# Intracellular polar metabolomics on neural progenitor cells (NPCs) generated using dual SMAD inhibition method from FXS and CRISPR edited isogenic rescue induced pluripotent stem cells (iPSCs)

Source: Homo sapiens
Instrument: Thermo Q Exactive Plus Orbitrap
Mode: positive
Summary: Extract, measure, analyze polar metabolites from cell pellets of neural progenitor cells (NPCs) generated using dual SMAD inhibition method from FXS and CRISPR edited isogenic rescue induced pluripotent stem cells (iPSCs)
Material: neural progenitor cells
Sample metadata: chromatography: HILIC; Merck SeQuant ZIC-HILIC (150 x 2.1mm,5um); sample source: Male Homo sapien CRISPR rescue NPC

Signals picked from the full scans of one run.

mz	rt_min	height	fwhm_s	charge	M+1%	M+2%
225.144	7.12	1.4e5	11	-	-	-
416.373	7.12	1.2e5	39	-	-	-
103.039	7.12	1.2e5	14	-	-	-
371.113	7.12	8.9e4	9	-	-	-
146.106	7.15	5.1e5	16	-	-	-
203.052	7.15	3.1e5	14	-	-	-
158.096	7.15	1.9e5	123	-	-	-
294.202	7.15	1.6e5	50	-	-	-
185.165	7.15	1.1e5	21	-	-	-
170.096	7.15	8.1e4	47	-	-	-
87.048	7.17	3.4e5	13	-	-	-
146.062	7.17	3.3e5	9	-	-	-
146.094	7.17	3.2e5	9	-	-	-
89.108	7.17	2.9e5	36	-	-	-
146.144	7.17	2.5e5	16	-	-	-
146.090	7.17	1.8e5	19	-	-	-
150.128	7.17	1.5e5	21	-	-	-
314.084	7.17	1.0e5	10	-	-	-
137.107	7.17	8.8e4	14	-	-	-
385.128	7.19	5.3e5	17	-	-	-
183.149	7.19	1.2e5	11	-	-	-
244.129	7.22	2.2e5	11	-	-	-
228.098	7.22	1.2e5	21	-	-	-
155.154	7.22	8.8e4	36	-	-	-
329.201	7.24	1.7e5	11	-	-	-
276.066	7.24	1.5e5	11	-	-	-
136.021	7.24	1.4e5	57	-	-	-
99.056	7.24	1.2e5	50	-	-	-
237.196	7.24	9.4e4	27	-	-	-
327.204	7.26	3.5e5	13	-	-	-
101.017	7.26	1.6e5	14	-	-	-
149.026	7.26	1.2e5	14	-	-	-
188.035	7.26	1.1e5	9	-	-	-
248.233	7.26	6.5e4	10	-	-	-
110.060	7.29	2.3e5	133	-	-	-
240.180	7.29	1.0e5	47	-	-	-
343.200	7.29	6.6e4	16	-	-	-
214.126	7.29	6.2e4	16	-	-	-
213.159	7.31	7.3e4	16	-	-	-
136.097	7.31	7.3e4	17	-	-	-
592.801	7.31	6.3e4	6	-	-	-
284.196	7.34	2.2e5	19	-	-	-
402.144	7.34	1.9e5	17	-	-	-
474.292	7.34	1.8e5	11	-	-	-
279.118	7.34	1.6e5	10	-	-	-
316.190	7.34	1.5e5	13	-	-	-
340.099	7.34	1.2e5	9	-	-	-
179.154	7.34	8.6e4	19	-	-	-
175.108	7.34	8.5e4	14	-	-	-
150.112	7.34	7.4e4	20	-	-	-
131.082	7.34	7.4e4	37	-	-	-
183.160	7.34	6.7e4	19	-	-	-
126.066	7.34	6.0e4	11	-	-	-
116.143	7.34	5.7e4	16	-	-	-
194.085	7.36	3.8e5	21	-	-	-
269.039	7.36	3.0e5	10	-	-	-
140.082	7.36	1.7e5	20	-	-	-
218.113	7.36	1.4e5	49	-	-	-
291.021	7.36	1.4e5	9	-	-	-
428.275	7.36	1.4e5	16	-	-	-
303.137	7.36	1.3e5	10	-	-	-
199.082	7.36	1.3e5	7	-	-	-
150.091	7.36	1.0e5	11	-	-	-
127.050	7.36	1.0e5	34	-	-	-
190.097	7.36	9.0e4	21	-	-	-
131.162	7.36	8.5e4	31	-	-	-
150.102	7.36	7.9e4	19	-	-	-
173.201	7.36	6.5e4	19	-	-	-
224.112	7.36	6.3e4	10	-	-	-
276.195	7.38	6.7e5	23	1	24	-
126.103	7.38	6.6e5	20	-	-	-
380.112	7.38	2.2e5	10	-	-	-
203.102	7.38	2.0e5	16	-	-	-
137.059	7.38	2.0e5	69	-	-	-
192.086	7.38	1.7e5	29	-	-	-
259.092	7.38	1.7e5	10	-	-	-
144.102	7.38	1.5e5	17	-	-	-
118.082	7.38	1.3e5	13	-	-	-
333.169	7.38	1.2e5	11	-	-	-
289.048	7.38	9.5e4	17	-	-	-
218.129	7.38	9.0e4	7	-	-	-
325.035	7.38	7.7e4	9	-	-	-
292.115	7.38	7.2e4	9	-	-	-
240.142	7.38	7.0e4	31	-	-	-
177.095	7.38	6.9e4	7	-	-	-
112.095	7.38	6.9e4	26	-	-	-
135.092	7.38	6.6e4	10	-	-	-
87.056	7.38	6.3e4	14	-	-	-
114.078	7.38	5.7e4	17	-	-	-
204.086	7.41	3.7e5	16	-	-	-
214.099	7.41	2.8e5	27	-	-	-
429.207	7.41	2.2e5	10	1	29	-
98.984	7.41	2.1e5	16	-	-	-
295.041	7.41	1.8e5	13	-	-	-
406.131	7.41	1.6e5	10	-	-	-
173.021	7.41	1.4e5	13	-	-	-
300.165	7.41	1.3e5	7	-	-	-
227.102	7.41	1.1e5	31	-	-	-
117.066	7.41	9.2e4	19	-	-	-
283.122	7.41	8.7e4	37	-	-	-
172.060	7.41	8.3e4	24	-	-	-
223.074	7.41	8.2e4	24	-	-	-
169.133	7.41	7.9e4	21	-	-	-
182.084	7.41	7.2e4	17	-	-	-
260.124	7.41	7.1e4	16	-	-	-
184.144	7.41	6.5e4	24	-	-	-
250.987	7.41	5.7e4	7	-	-	-
147.149	7.41	5.5e4	14	-	-	-
168.077	7.43	5.0e5	9	-	-	-
212.105	7.43	2.4e5	11	-	-	-
213.094	7.43	2.3e5	27	-	-	-
384.149	7.43	2.2e5	9	-	-	-
138.055	7.43	2.2e5	26	-	-	-
222.097	7.43	1.8e5	13	-	-	-
189.087	7.43	1.4e5	26	-	-	-
186.076	7.43	1.3e5	36	-	-	-
222.116	7.43	1.3e5	41	-	-	-
80.948	7.43	1.1e5	36	-	-	-
140.070	7.43	1.0e5	13	-	-	-
245.113	7.43	1.0e5	29	-	-	-
241.101	7.43	8.7e4	26	-	-	-
297.111	7.43	8.1e4	11	-	-	-
330.129	7.43	7.0e4	10	-	-	-
254.069	7.45	2.0e5	13	-	-	-
332.117	7.45	9.1e4	7	-	-	-
379.127	7.48	1.7e5	13	-	-	-
188.092	7.48	1.1e5	34	-	-	-
366.139	7.48	1.1e5	17	-	-	-
212.080	7.48	9.2e4	17	-	-	-
447.172	7.48	8.4e4	10	-	-	-
332.075	7.48	8.3e4	11	-	-	-
206.102	7.48	6.2e4	21	-	-	-
262.128	7.50	3.3e5	11	-	-	-
129.055	7.50	2.6e5	17	-	-	-
282.118	7.50	2.3e5	14	-	-	-
230.186	7.50	2.3e5	11	-	-	-
287.060	7.50	2.2e5	10	-	-	-
111.044	7.50	1.6e5	23	-	-	-
264.107	7.50	1.6e5	11	-	-	-
253.147	7.50	8.3e4	41	-	-	-
251.039	7.50	5.9e4	9	-	-	-
182.048	7.53	4.8e5	10	-	-	-
183.086	7.53	3.5e5	16	-	-	-
236.150	7.53	2.4e5	10	-	-	-
304.086	7.53	2.1e5	14	-	-	-
147.065	7.53	1.8e5	17	-	-	-
119.049	7.53	1.1e5	20	-	-	-
350.101	7.53	6.9e4	13	-	-	-
212.111	7.53	6.1e4	10	-	-	-
246.097	7.53	4.6e4	9	-	-	-
322.106	7.55	3.7e5	11	-	-	-
158.154	7.55	2.9e5	31	-	-	-
165.076	7.55	2.4e5	17	-	-	-
83.050	7.55	1.7e5	17	-	-	-
140.070	7.55	8.8e4	9	-	-	-
160.076	7.55	7.0e4	17	-	-	-
156.065	7.57	3.2e5	17	-	-	-
389.056	7.57	1.8e5	11	-	-	-
212.104	7.57	1.8e5	20	-	-	-
202.071	7.57	1.1e5	17	-	-	-
212.127	7.57	6.7e4	11	-	-	-
148.087	7.57	4.1e4	10	-	-	-
497.059	7.60	6.2e5	11	-	-	-
503.050	7.60	3.4e5	10	-	-	-
707.075	7.60	1.3e5	11	-	-	-
554.056	7.60	1.1e5	9	-	-	-
263.069	7.60	1.1e5	11	-	-	-
344.041	7.60	9.8e4	9	-	-	-
552.060	7.60	9.3e4	10	-	-	-
452.044	7.60	6.9e4	7	-	-	-
501.053	7.62	6.2e5	11	-	-	-
177.043	7.62	6.1e5	11	-	-	-
448.050	7.62	6.0e5	11	-	-	-
336.053	7.62	5.5e5	11	-	-	-
717.060	7.62	5.5e5	11	-	-	-
179.040	7.62	5.4e5	13	-	-	-
285.047	7.62	5.1e5	11	-	-	-
709.072	7.62	4.8e5	11	-	-	-
393.050	7.62	3.6e5	11	-	-	-
342.044	7.62	3.5e5	13	-	-	-
391.053	7.62	3.4e5	11	-	-	-
287.044	7.62	3.4e5	11	-	-	-
442.059	7.62	2.8e5	11	-	-	-
198.010	7.62	2.6e5	24	-	-	-
450.047	7.62	2.2e5	11	-	-	-
395.047	7.62	2.1e5	10	-	-	-
152.057	7.62	1.5e5	39	-	-	-
289.041	7.62	1.3e5	10	-	-	-
607.059	7.62	1.0e5	11	-	-	-
660.062	7.62	9.0e4	7	-	-	-
553.058	7.62	8.0e4	6	-	-	-
99.044	7.62	7.5e4	14	-	-	-
339.047	7.62	6.1e4	7	-	-	-
401.158	7.65	5.6e5	11	1	18	-
96.045	7.65	3.9e5	29	-	-	-
283.049	7.65	3.1e5	13	-	-	-
346.124	7.65	2.3e5	10	-	-	-
719.057	7.65	2.2e5	11	-	-	-
495.062	7.65	2.2e5	11	-	-	-
181.037	7.65	2.1e5	10	-	-	-
142.050	7.65	2.0e5	16	-	-	-
240.109	7.65	1.6e5	24	-	-	-
141.066	7.65	1.4e5	40	-	-	-
605.062	7.65	1.4e5	9	-	-	-
220.118	7.65	1.1e5	24	-	-	-
721.054	7.65	1.0e5	10	-	-	-
658.066	7.65	6.8e4	10	-	-	-
603.066	7.65	6.4e4	9	-	-	-
609.056	7.65	6.1e4	9	-	-	-
194.010	7.65	4.0e4	14	-	-	-
132.066	7.67	4.7e5	17	-	-	-
114.055	7.67	4.6e5	17	-	-	-
156.984	7.67	4.0e5	24	-	-	-
160.060	7.67	2.7e5	10	-	-	-
212.086	7.67	2.4e5	13	-	-	-
97.029	7.67	1.4e5	13	-	-	-
158.981	7.67	1.3e5	27	-	-	-
150.055	7.67	7.4e4	13	-	-	-
275.135	7.67	6.3e4	9	-	-	-
292.102	7.69	5.3e5	10	-	-	-
137.046	7.69	4.4e5	36	-	-	-
180.087	7.69	2.6e5	19	-	-	-
231.097	7.69	1.4e5	26	-	-	-
302.070	7.69	1.4e5	6	-	-	-
164.092	7.69	1.2e5	34	-	-	-
148.060	7.69	1.1e5	10	-	-	-
85.029	7.69	9.7e4	19	-	-	-
383.217	7.69	9.1e4	27	-	-	-
203.048	7.69	7.8e4	13	-	-	-
174.076	7.69	6.7e4	11	-	-	-
230.113	7.69	5.7e4	11	-	-	-
239.139	7.72	4.8e5	41	-	-	-
362.101	7.72	4.5e5	13	1	22	-
349.117	7.72	3.7e5	13	-	-	-
191.103	7.72	3.3e5	9	-	-	-
153.066	7.72	2.1e5	19	-	-	-
198.080	7.72	2.1e5	36	-	-	-
184.073	7.72	1.9e5	14	-	-	-
201.160	7.72	1.8e5	13	-	-	-
174.087	7.72	1.6e5	16	-	-	-
148.043	7.72	1.5e5	9	-	-	-
318.129	7.72	1.4e5	7	-	-	-
234.097	7.72	1.3e5	9	-	-	-
270.148	7.72	1.3e5	10	-	-	-
171.076	7.72	1.2e5	24	-	-	-
177.069	7.72	1.1e5	9	-	-	-
175.108	7.72	7.9e4	16	-	-	-
216.087	7.72	7.5e4	23	-	-	-
137.065	7.74	5.5e5	47	-	-	-
148.097	7.74	4.2e5	133	-	-	-
592.299	7.74	3.1e5	7	2	59	-
328.113	7.74	2.6e5	10	-	-	-
190.107	7.74	2.2e5	26	-	-	-
316.190	7.74	1.6e5	6	-	-	-
286.139	7.74	1.6e5	13	-	-	-
151.061	7.74	1.1e5	37	-	-	-
118.090	7.74	1.0e5	10	-	-	-
348.070	7.74	9.5e4	9	-	-	-
200.092	7.74	9.2e4	29	-	-	-
200.139	7.74	9.1e4	10	-	-	-
230.102	7.74	8.9e4	14	-	-	-
196.072	7.74	8.4e4	7	-	-	-
208.108	7.74	8.0e4	20	-	-	-
290.134	7.74	7.2e4	10	-	-	-
182.033	7.74	7.1e4	30	-	-	-
232.082	7.74	6.0e4	9	-	-	-
332.095	7.76	3.5e5	10	-	-	-
263.074	7.76	3.5e5	9	-	-	-
428.275	7.76	1.3e5	7	-	-	-
209.092	7.76	1.2e5	27	-	-	-
154.050	7.76	1.0e5	17	-	-	-
112.076	7.76	8.3e4	44	-	-	-
251.069	7.76	7.8e4	19	-	-	-
186.160	7.76	7.1e4	14	-	-	-
388.229	7.76	7.0e4	7	-	-	-
161.096	7.76	6.6e4	6	-	-	-
161.092	7.76	6.3e4	9	-	-	-
144.065	7.79	4.0e5	34	-	-	-
217.062	7.79	3.6e5	10	-	-	-
402.094	7.79	3.5e5	10	-	-	-
401.214	7.79	2.3e5	14	-	-	-
164.029	7.79	1.8e5	11	-	-	-
132.150	7.79	1.7e5	10	-	-	-
284.196	7.79	1.5e5	10	-	-	-
118.082	7.79	1.4e5	30	-	-	-
191.081	7.79	1.3e5	20	-	-	-
233.035	7.79	1.3e5	6	-	-	-
161.128	7.79	1.2e5	11	-	-	-
143.118	7.79	9.6e4	19	-	-	-
228.134	7.79	9.5e4	17	-	-	-
183.077	7.79	9.3e4	23	-	-	-
228.086	7.79	8.8e4	7	-	-	-
128.090	7.79	7.6e4	7	-	-	-
439.193	7.79	6.5e4	11	-	-	-
231.134	7.81	6.3e5	28	-	-	-
197.128	7.81	3.5e5	28	-	-	-
85.076	7.81	3.4e5	64	-	-	-
101.108	7.81	2.4e5	63	-	-	-
202.107	7.81	2.1e5	20	-	-	-
193.155	7.81	1.9e5	9	-	-	-
180.138	7.81	1.8e5	19	-	-	-
196.116	7.81	1.8e5	26	-	-	-
198.043	7.81	1.7e5	9	-	-	-
167.118	7.81	1.6e5	19	-	-	-
219.134	7.81	1.5e5	14	-	-	-
121.076	7.81	1.4e5	10	-	-	-
267.155	7.81	1.4e5	10	-	-	-
111.069	7.81	1.2e5	7	-	-	-
254.149	7.81	1.1e5	11	-	-	-
153.121	7.81	1.1e5	11	-	-	-
172.097	7.81	1.0e5	43	-	-	-
179.154	7.81	9.8e4	11	-	-	-
365.105	7.81	8.2e4	24	-	-	-
162.076	7.84	5.0e5	16	-	-	-
191.187	7.84	3.0e5	19	-	-	-
184.097	7.84	2.5e5	19	-	-	-
142.098	7.84	2.4e5	36	-	-	-
381.137	7.84	1.2e5	10	-	-	-
252.048	7.84	9.9e4	9	-	-	-
208.133	7.84	7.3e4	14	-	-	-
157.074	7.86	4.2e5	10	-	-	-
93.045	7.86	4.2e5	11	-	-	-
416.373	7.86	1.5e5	11	-	-	-
132.086	7.88	6.7e5	11	-	-	-
666.131	7.88	4.5e5	10	-	-	-
159.149	7.88	2.2e5	62	-	-	-
252.137	7.88	2.2e5	10	-	-	-
375.198	7.88	2.1e5	14	-	-	-
372.318	7.88	1.5e5	26	-	-	-
197.092	7.88	1.1e5	34	-	-	-
114.078	7.88	8.1e4	13	-	-	-
220.108	7.91	5.1e5	20	-	-	-
359.156	7.91	4.3e5	17	-	-	-
166.086	7.91	2.6e5	20	-	-	-
291.118	7.91	1.8e5	11	-	-	-
215.139	7.91	1.5e5	28	-	-	-
138.066	7.91	1.2e5	17	-	-	-
190.097	7.93	2.8e5	16	-	-	-
294.202	7.93	2.7e5	64	-	-	-
150.103	7.93	2.4e5	10	-	-	-
154.097	7.93	2.2e5	23	-	-	-
136.087	7.93	1.7e5	20	-	-	-
183.160	7.93	1.4e5	13	-	-	-
94.065	7.93	1.1e5	16	-	-	-
239.160	7.93	1.1e5	16	-	-	-
118.134	7.93	1.0e5	14	-	-	-
115.050	7.95	4.8e5	14	-	-	-
72.056	7.95	3.1e5	7	-	-	-
87.079	7.95	2.9e5	11	-	-	-
210.054	7.95	2.6e5	11	-	-	-
233.063	7.95	1.3e5	7	-	-	-
159.076	7.95	1.2e5	49	-	-	-
127.106	7.95	1.2e5	24	-	-	-
339.373	7.95	1.2e5	17	-	-	-
202.097	7.98	4.3e5	18	-	-	-
176.118	7.98	4.3e5	26	-	-	-
186.124	7.98	3.2e5	90	-	-	-
148.087	7.98	2.4e5	26	-	-	-
125.038	7.98	1.9e5	31	-	-	-
222.123	7.98	1.6e5	20	-	-	-
124.041	7.98	1.5e5	18	-	-	-
120.091	7.98	1.2e5	27	-	-	-
249.155	8.00	4.5e5	13	-	-	-
170.129	8.00	4.2e5	31	-	-	-
115.063	8.00	3.9e5	9	-	-	-
158.129	8.00	3.9e5	26	-	-	-
140.068	8.00	3.3e5	17	-	-	-
768.121	8.00	3.3e5	14	-	-	-
141.121	8.00	3.0e5	14	-	-	-
166.134	8.00	2.7e5	23	-	-	-
161.165	8.00	2.5e5	28	-	-	-
368.156	8.00	2.0e5	16	-	-	-
269.100	8.00	1.8e5	72	-	-	-
165.051	8.00	1.8e5	10	-	-	-
131.342	8.00	1.7e5	9	-	-	-
82.053	8.00	1.6e5	24	-	-	-
152.071	8.00	1.6e5	63	-	-	-
127.059	8.00	1.4e5	20	-	-	-
103.123	8.00	1.4e5	17	-	-	-
180.102	8.00	1.4e5	10	-	-	-
125.082	8.00	1.4e5	11	-	-	-
119.084	8.00	1.2e5	26	-	-	-
194.092	8.00	1.1e5	24	-	-	-
284.079	8.03	4.9e5	18	-	-	-
264.191	8.03	3.6e5	57	-	-	-
203.052	8.03	3.4e5	9	-	-	-
89.108	8.03	2.7e5	58	-	-	-
467.137	8.03	2.3e5	17	-	-	-
119.118	8.03	2.0e5	16	-	-	-
132.034	8.03	1.8e5	10	-	-	-
225.144	8.03	1.7e5	28	-	-	-
149.128	8.03	1.5e5	62	-	-	-
132.095	8.05	6.3e5	17	-	-	-
102.092	8.05	6.2e5	33	-	-	-
144.113	8.05	5.1e5	27	-	-	-
153.102	8.05	3.6e5	34	-	-	-
361.207	8.05	1.9e5	13	-	-	-
142.050	8.05	1.9e5	13	-	-	-
295.041	8.05	1.8e5	7	-	-	-
248.233	8.05	1.5e5	51	-	-	-
